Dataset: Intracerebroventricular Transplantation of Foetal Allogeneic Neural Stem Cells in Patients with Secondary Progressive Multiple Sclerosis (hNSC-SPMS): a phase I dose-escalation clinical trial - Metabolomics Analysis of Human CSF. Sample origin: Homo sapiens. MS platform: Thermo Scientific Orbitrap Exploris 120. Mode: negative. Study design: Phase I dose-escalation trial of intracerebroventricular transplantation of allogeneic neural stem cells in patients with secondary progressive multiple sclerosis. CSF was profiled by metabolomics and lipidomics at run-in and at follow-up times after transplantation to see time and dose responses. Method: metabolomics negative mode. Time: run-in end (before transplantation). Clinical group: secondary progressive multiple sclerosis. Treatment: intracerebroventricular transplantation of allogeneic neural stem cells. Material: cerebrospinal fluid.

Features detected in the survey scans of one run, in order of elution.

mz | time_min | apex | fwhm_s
445.239 | 2.10 | 4.8e5 | 5
367.262 | 2.10 | 4.8e5 | 6
411.170 | 2.10 | 4.4e5 | 2
403.289 | 2.10 | 4.0e5 | 5
306.197 | 2.10 | 3.9e5 | 5
352.207 | 2.10 | 3.6e5 | 2
534.409 | 2.10 | 3.6e5 | 5
343.171 | 2.10 | 3.4e5 | 4
335.117 | 2.10 | 2.8e5 | 1
509.362 | 2.10 | 2.6e5 | 2
177.092 | 2.10 | 2.5e5 | 3
449.295 | 2.10 | 2.5e5 | 1
366.168 | 2.10 | 2.4e5 | 8
597.099 | 2.10 | 1.7e5 | 2
533.352 | 2.10 | 1.5e5 | 3
359.262 | 2.10 | 1.2e5 | 2
729.142 | 2.10 | 1.0e5 | 6
161.914 | 2.10 | 9.3e4 | 4
497.167 | 2.10 | 7.0e4 | 1
470.261 | 2.10 | 4.9e5 | 5
127.001 | 2.11 | 8.6e5 | 4
301.006 | 2.11 | 1.4e6 | 2
89.024 | 2.11 | 1.3e6 | 1
379.216 | 2.11 | 1.3e6 | 2
123.902 | 2.11 | 1.2e6 | 1
242.038 | 2.11 | 9.5e5 | 2
93.019 | 2.11 | 9.3e5 | 1
243.035 | 2.12 | 1.2e6 | 1
167.837 | 2.12 | 1.1e6 | 2
276.036 | 2.12 | 1.0e6 | 2
427.033 | 2.12 | 1.0e6 | 2
149.009 | 2.12 | 1.0e6 | 3
545.264 | 2.12 | 8.1e5 | 2
375.079 | 2.13 | 1.1e6 | 2
366.222 | 2.13 | 1.0e6 | 8
286.065 | 2.13 | 9.7e5 | 2
317.055 | 2.13 | 9.4e5 | 2
287.062 | 2.13 | 7.0e5 | 2
359.047 | 2.13 | 1.3e6 | 1
167.020 | 2.13 | 7.5e5 | 1
136.863 | 2.13 | 6.4e5 | 1
180.957 | 2.13 | 3.8e5 | 2
473.218 | 2.14 | 1.2e6 | 1
283.264 | 2.14 | 9.5e5 | 8
195.139 | 2.14 | 7.7e5 | 1
443.141 | 2.14 | 6.8e5 | 15
846.623 | 2.14 | 5.8e5 | 3
169.834 | 2.14 | 4.4e5 | 5
366.167 | 2.14 | 3.6e5 | 9
433.012 | 2.14 | 2.9e5 | 2
191.108 | 2.14 | 2.8e5 | 1
449.043 | 2.14 | 1.4e6 | 1
357.014 | 2.14 | 1.3e6 | 2
530.050 | 2.14 | 8.8e5 | 1
221.121 | 2.14 | 7.5e5 | 8
673.097 | 2.14 | 6.6e5 | 4
411.001 | 2.14 | 4.2e5 | 2
501.051 | 2.14 | 3.6e5 | 3
156.912 | 2.14 | 2.7e5 | 2
335.117 | 2.14 | 2.4e5 | 1
101.024 | 2.14 | 2.4e5 | 3
357.247 | 2.14 | 2.3e5 | 3
281.249 | 2.14 | 2.1e5 | 1
535.410 | 2.14 | 1.5e5 | 1
371.138 | 2.15 | 4.9e5 | 7
203.108 | 2.15 | 3.8e5 | 1
247.843 | 2.15 | 3.0e5 | 3
313.202 | 2.15 | 2.8e5 | 2
329.288 | 2.15 | 2.6e5 | 7
412.998 | 2.15 | 2.0e5 | 1
311.117 | 2.15 | 2.0e5 | 5
142.020 | 2.15 | 1.9e5 | 3
169.123 | 2.15 | 1.4e6 | 2
301.023 | 2.15 | 1.3e6 | 1
404.292 | 2.15 | 1.1e5 | 1
160.935 | 2.15 | 1.0e5 | 2
409.190 | 2.16 | 5.9e5 | 1
467.232 | 2.16 | 5.4e5 | 1
383.175 | 2.16 | 5.1e5 | 6
443.196 | 2.16 | 4.0e5 | 7
521.137 | 2.16 | 2.4e5 | 11
201.906 | 2.16 | 1.9e5 | 2
116.972 | 2.16 | 1.5e5 | 2
277.033 | 2.16 | 8.9e5 | 1
168.020 | 2.16 | 3.9e5 | 1
427.182 | 2.16 | 2.9e5 | 4
799.124 | 2.16 | 2.7e5 | 3
171.832 | 2.16 | 2.7e5 | 2
642.221 | 2.16 | 2.2e5 | 2
527.253 | 2.16 | 2.0e5 | 6
341.197 | 2.16 | 1.6e5 | 4
797.126 | 2.16 | 1.4e5 | 4
747.117 | 2.16 | 1.2e5 | 4
207.139 | 2.17 | 4.8e5 | 2
462.116 | 2.17 | 3.3e5 | 2
419.283 | 2.17 | 2.5e5 | 7
170.127 | 2.17 | 2.3e5 | 2
146.966 | 2.17 | 2.2e5 | 3
222.125 | 2.17 | 2.1e5 | 4
115.040 | 2.17 | 1.6e5 | 3
163.040 | 2.17 | 1.6e5 | 3
562.997 | 2.17 | 1.1e6 | 1
596.102 | 2.17 | 9.4e5 | 6
283.109 | 2.17 | 8.4e5 | 3
597.099 | 2.17 | 6.2e5 | 5
399.187 | 2.17 | 5.4e5 | 1
579.225 | 2.17 | 4.9e5 | 3
598.099 | 2.17 | 4.0e5 | 3
195.139 | 2.17 | 3.5e5 | 1
615.201 | 2.17 | 3.1e5 | 2
520.394 | 2.17 | 3.1e5 | 7
469.292 | 2.17 | 2.2e5 | 2
847.626 | 2.17 | 2.1e5 | 4
528.071 | 2.17 | 2.1e5 | 2
744.140 | 2.17 | 1.9e5 | 5
359.262 | 2.17 | 1.8e5 | 5
685.152 | 2.17 | 1.8e5 | 4
463.328 | 2.18 | 1.2e6 | 1
253.075 | 2.18 | 1.1e6 | 1
446.170 | 2.18 | 1.0e6 | 6
456.203 | 2.18 | 8.2e5 | 1
239.126 | 2.18 | 7.6e5 | 1
565.396 | 2.18 | 4.9e5 | 1
429.180 | 2.18 | 4.4e5 | 4
225.111 | 2.18 | 3.2e5 | 1
381.195 | 2.18 | 1.9e5 | 6
479.118 | 2.18 | 1.8e5 | 6
307.200 | 2.18 | 1.5e5 | 4
534.354 | 2.18 | 1.2e5 | 5
149.010 | 2.18 | 1.2e6 | 2
375.060 | 2.18 | 8.5e5 | 1
225.032 | 2.18 | 2.4e5 | 5
182.955 | 2.18 | 1.9e5 | 5
503.069 | 2.18 | 1.6e5 | 1
315.058 | 2.19 | 1.4e6 | 2
452.072 | 2.19 | 1.0e6 | 1
435.082 | 2.19 | 7.2e5 | 1
282.995 | 2.19 | 4.0e5 | 2
169.017 | 2.19 | 4.0e5 | 2
379.050 | 2.19 | 2.7e5 | 1
505.052 | 2.19 | 2.7e5 | 2
429.047 | 2.19 | 2.2e5 | 2
317.055 | 2.19 | 1.9e5 | 2
74.990 | 2.19 | 1.5e5 | 2
449.043 | 2.19 | 1.4e6 | 2
347.029 | 2.19 | 1.2e6 | 1
335.003 | 2.19 | 1.1e6 | 1
587.221 | 2.19 | 5.6e5 | 1
316.057 | 2.19 | 3.1e5 | 2
255.197 | 2.19 | 2.8e5 | 2
367.047 | 2.19 | 1.9e5 | 2
818.591 | 2.19 | 1.6e5 | 3
335.117 | 2.19 | 1.5e5 | 2
521.219 | 2.19 | 1.5e5 | 6
432.341 | 2.19 | 1.0e5 | 3
363.185 | 2.19 | 9.0e4 | 3
509.064 | 2.19 | 1.0e6 | 1
277.181 | 2.19 | 4.9e5 | 1
485.020 | 2.19 | 3.1e5 | 1
209.155 | 2.19 | 3.0e5 | 1
445.281 | 2.19 | 3.0e5 | 1
409.136 | 2.19 | 2.7e5 | 2
253.144 | 2.19 | 2.5e5 | 1
433.260 | 2.19 | 2.1e5 | 1
138.860 | 2.19 | 1.4e5 | 4
447.171 | 2.19 | 1.4e5 | 6
519.391 | 2.20 | 8.8e5 | 4
495.049 | 2.20 | 3.8e5 | 2
746.118 | 2.20 | 1.8e5 | 5
589.336 | 2.20 | 1.1e5 | 4
228.991 | 2.20 | 7.5e4 | 2
161.046 | 2.20 | 9.8e5 | 1
534.409 | 2.20 | 9.6e5 | 5
669.175 | 2.20 | 4.1e5 | 6
421.309 | 2.20 | 3.5e5 | 3
227.165 | 2.20 | 3.4e5 | 1
253.181 | 2.20 | 2.7e5 | 2
408.269 | 2.20 | 2.3e5 | 4
655.159 | 2.20 | 2.2e5 | 3
671.173 | 2.20 | 1.7e5 | 4
335.135 | 2.20 | 1.6e5 | 2
308.198 | 2.20 | 1.5e5 | 5
611.329 | 2.20 | 1.1e5 | 4
455.268 | 2.20 | 1.1e5 | 2
375.079 | 2.21 | 6.8e5 | 1
315.021 | 2.21 | 3.5e5 | 2
431.338 | 2.21 | 3.4e5 | 2
367.222 | 2.21 | 2.8e5 | 4
418.344 | 2.21 | 2.6e5 | 4
157.087 | 2.21 | 1.3e5 | 4
497.168 | 2.21 | 9.2e4 | 2
597.368 | 2.21 | 8.2e4 | 2
327.218 | 2.21 | 1.0e6 | 1
313.238 | 2.21 | 7.8e5 | 1
65.015 | 2.21 | 5.4e5 | 1
417.322 | 2.21 | 4.8e5 | 4
392.318 | 2.21 | 2.8e5 | 4
536.381 | 2.21 | 2.3e5 | 4
372.294 | 2.21 | 2.0e5 | 4
201.906 | 2.21 | 1.7e5 | 4
